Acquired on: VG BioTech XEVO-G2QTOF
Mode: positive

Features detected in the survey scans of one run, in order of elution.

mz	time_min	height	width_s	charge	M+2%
128.953	4.25	2.4e2	2	-	-
153.128	4.25	1.7e2	1	-	-
155.105	4.25	1.2e2	1	-	-
592.298	4.26	2.5e2	4	-	-
199.991	4.26	1.4e2	1	-	-
102.033	4.26	1.2e2	1	-	-
163.038	4.26	2.0e2	4	-	-
609.288	4.26	1.3e2	1	-	-
949.271	4.26	1.2e2	1	-	-
185.079	4.27	2.1e2	4	-	-
109.101	4.27	2.3e2	3	-	-
603.353	4.27	1.2e2	3	-	-
111.520	4.27	1.2e2	4	-	-
167.073	4.27	1.1e2	3	-	-
112.017	4.30	3.5e2	3	-	-
130.963	4.30	3.2e2	2	-	-
197.118	4.30	2.3e2	2	-	-
139.073	4.30	1.8e2	4	-	-
610.296	4.30	1.8e2	3	-	-
209.154	4.30	3.5e2	3	1	-
592.283	4.30	2.5e2	3	-	-
592.305	4.30	2.3e2	1	-	-
182.985	4.30	2.3e2	3	-	-
348.150	4.30	1.9e2	1	-	-
181.124	4.30	1.3e2	4	-	-
255.153	4.30	2.3e2	3	-	-
158.003	4.30	1.9e2	3	-	-
610.316	4.30	1.8e2	3	-	-
357.151	4.30	1.3e2	2	-	-
169.085	4.30	1.2e2	4	-	-
139.987	4.31	1.4e2	3	-	-
184.985	4.31	1.8e2	1	-	-
190.955	4.31	1.2e2	3	-	-
340.157	4.32	1.4e2	2	-	-
857.342	4.32	1.4e2	2	-	-
371.200	4.32	1.4e2	3	-	-
171.990	4.32	1.9e2	2	-	-
111.985	4.33	1.5e2	2	-	-
841.354	4.33	1.7e2	1	-	-
182.979	4.33	1.3e2	4	-	-
186.955	4.33	3.0e2	6	-	-
583.231	4.33	1.3e2	1	-	-
223.989	4.34	1.6e2	2	-	-
202.955	4.34	1.2e2	1	-	-
182.984	4.34	2.0e2	1	-	-
184.983	4.34	1.5e2	2	-	-
89.508	4.34	1.4e2	1	-	-
255.148	4.34	1.4e2	1	-	-
211.132	4.34	1.1e2	2	-	-
141.958	4.34	1.5e2	1	-	-
153.126	4.34	1.4e2	2	-	-
90.507	4.35	1.7e2	1	-	-
404.184	4.35	1.7e2	1	-	-
449.103	4.35	1.5e2	3	-	-
158.002	4.35	1.8e2	2	-	-
128.950	4.35	3.4e2	5	-	-
469.244	4.35	1.7e2	1	-	-
192.143	4.35	1.8e2	3	-	-
199.985	4.35	1.6e2	2	-	-
592.291	4.35	1.4e2	3	-	-
130.007	4.35	1.2e2	1	-	-
371.207	4.36	3.2e2	1	-	-
487.271	4.36	2.7e2	2	-	-
151.075	4.36	1.6e2	1	-	-
603.356	4.36	1.3e2	2	-	-
187.097	4.36	2.9e2	1	-	-
404.195	4.36	1.6e2	1	-	-
425.158	4.36	1.6e2	1	-	-
181.124	4.36	1.5e2	1	-	-
469.267	4.36	3.0e2	2	-	-
154.989	4.36	1.6e2	3	-	-
134.104	4.36	1.3e2	3	-	-
405.131	4.36	1.2e2	2	-	-
287.058	4.37	2.6e2	1	-	-
110.023	4.37	2.0e2	2	-	-
141.085	4.37	1.7e2	1	-	-
586.241	4.37	2.4e2	3	-	-
423.296	4.37	1.5e2	1	-	-
137.095	4.37	2.7e2	3	-	-
567.217	4.37	2.7e2	2	-	-
192.150	4.37	1.4e2	2	-	-
488.265	4.37	1.2e2	1	-	-
562.198	4.37	1.2e2	2	-	-
210.156	4.37	1.1e2	1	-	-
141.961	4.38	1.8e2	1	-	-
163.040	4.38	1.6e2	3	-	-
416.254	4.38	1.3e2	2	-	-
158.002	4.38	1.3e2	1	-	-
287.054	4.38	3.2e2	2	-	-
487.264	4.38	2.3e2	2	-	-
111.982	4.38	1.6e2	2	-	-
170.088	4.38	1.5e2	2	-	-
111.524	4.38	1.2e2	1	-	-
182.986	4.38	2.3e2	3	-	-
153.125	4.38	1.9e2	1	-	-
470.270	4.38	1.7e2	1	-	-
128.955	4.38	1.4e2	1	-	-
123.077	4.38	1.2e2	4	-	-
568.234	4.38	1.3e2	1	-	-
441.303	4.39	1.3e2	3	-	-
317.151	4.39	1.6e2	1	-	-
143.106	4.39	1.2e2	2	-	-
171.147	4.39	1.1e2	1	-	-
190.958	4.39	1.2e2	3	-	-
317.146	4.40	1.1e2	3	-	-
155.108	4.40	1.2e2	2	-	-
139.112	4.40	1.2e2	3	-	-
626.291	4.40	1.3e2	1	-	-
153.122	4.40	1.2e2	1	-	-
163.038	4.41	1.7e2	1	-	-
199.988	4.41	1.2e2	2	-	-
171.150	4.41	1.9e2	1	-	-
158.001	4.41	1.7e2	2	-	-
648.215	4.41	1.4e2	2	-	-
110.017	4.42	3.2e2	2	-	-
211.133	4.42	1.6e2	2	-	-
89.506	4.43	1.3e2	3	-	-
183.099	4.43	1.2e2	3	-	-
169.974	4.43	2.4e2	1	-	-
154.992	4.43	1.9e2	2	-	-
549.208	4.43	1.5e2	2	-	-
169.088	4.43	1.4e2	2	-	-
186.957	4.44	3.0e2	6	-	-
181.124	4.44	1.6e2	1	-	-
254.150	4.44	1.5e2	2	-	-
648.205	4.44	2.1e2	2	-	-
606.287	4.44	1.3e2	1	-	-
142.124	4.44	1.7e2	1	-	-
111.985	4.44	1.4e2	1	-	-
171.997	4.44	1.8e2	1	-	-
202.950	4.44	1.7e2	3	-	-
147.931	4.44	1.4e2	7	-	-
128.949	4.45	3.3e2	1	-	-
549.218	4.45	1.9e2	2	-	-
606.261	4.45	1.5e2	1	-	-
130.005	4.45	1.4e2	1	-	-
199.990	4.45	1.6e2	2	-	-
113.963	4.45	1.4e2	1	-	-
188.957	4.45	1.4e2	1	-	-
184.984	4.45	1.7e2	1	-	-
608.286	4.45	1.7e2	1	-	-
159.962	4.45	1.3e2	1	-	-
169.978	4.46	3.4e2	9	-	-
181.121	4.46	2.1e2	2	-	-
149.929	4.46	1.3e2	6	-	-
158.005	4.46	1.4e2	4	-	-
154.987	4.46	1.7e2	2	-	-
111.521	4.46	1.5e2	3	-	-
177.052	4.46	1.5e2	2	-	-
128.954	4.47	1.4e2	4	-	-
171.993	4.47	2.4e2	4	-	-
163.034	4.47	1.9e2	1	-	-
89.506	4.47	1.7e2	1	-	-
195.141	4.47	1.2e2	2	-	-
110.522	4.47	1.1e2	1	-	-
133.100	4.47	2.5e2	3	-	-
648.222	4.47	1.6e2	5	-	-
409.158	4.47	1.3e2	1	-	-
195.137	4.47	1.3e2	5	-	-
371.203	4.47	1.2e2	1	-	-
711.246	4.48	1.6e2	3	-	-
549.231	4.48	1.7e2	1	-	-
583.227	4.48	1.2e2	3	-	-
141.089	4.49	2.5e2	3	-	-
592.302	4.51	3.6e2	3	-	-
153.129	4.51	1.9e2	5	-	-
137.096	4.51	1.7e2	4	-	-
433.111	4.51	1.5e2	3	-	-
630.196	4.51	1.2e2	3	-	-
233.115	4.51	1.8e2	3	-	-
112.018	4.52	3.0e2	3	-	-
381.131	4.52	1.8e2	5	-	-
592.284	4.52	2.8e2	4	-	-
133.103	4.52	2.1e2	3	-	-
411.176	4.52	2.1e2	2	-	-
194.161	4.52	2.0e2	2	-	-
109.101	4.52	1.5e2	3	-	-
810.337	4.52	1.5e2	2	-	-
119.084	4.53	2.6e2	2	-	-
110.018	4.53	3.3e2	4	-	-
212.177	4.53	1.8e2	2	-	-
169.084	4.54	1.4e2	2	-	-
594.287	4.54	1.2e2	2	-	-
374.222	4.55	1.7e2	2	-	-
233.119	4.55	1.5e2	2	-	-
648.213	4.55	1.4e2	1	-	-
171.998	4.55	1.2e2	1	-	-
552.237	4.55	1.1e2	6	-	-
207.067	4.55	1.4e2	2	-	-
381.125	4.55	1.1e2	1	-	-
130.968	4.55	2.6e2	2	-	-
576.292	4.55	2.4e2	2	-	-
569.234	4.55	2.3e2	2	-	-
625.288	4.55	2.0e2	1	-	-
171.149	4.55	1.4e2	2	-	-
190.957	4.55	1.2e2	2	-	-
567.225	4.55	2.7e2	2	-	-
195.134	4.55	2.1e2	1	-	-
182.986	4.55	1.8e2	3	-	-
583.218	4.55	1.6e2	1	-	-
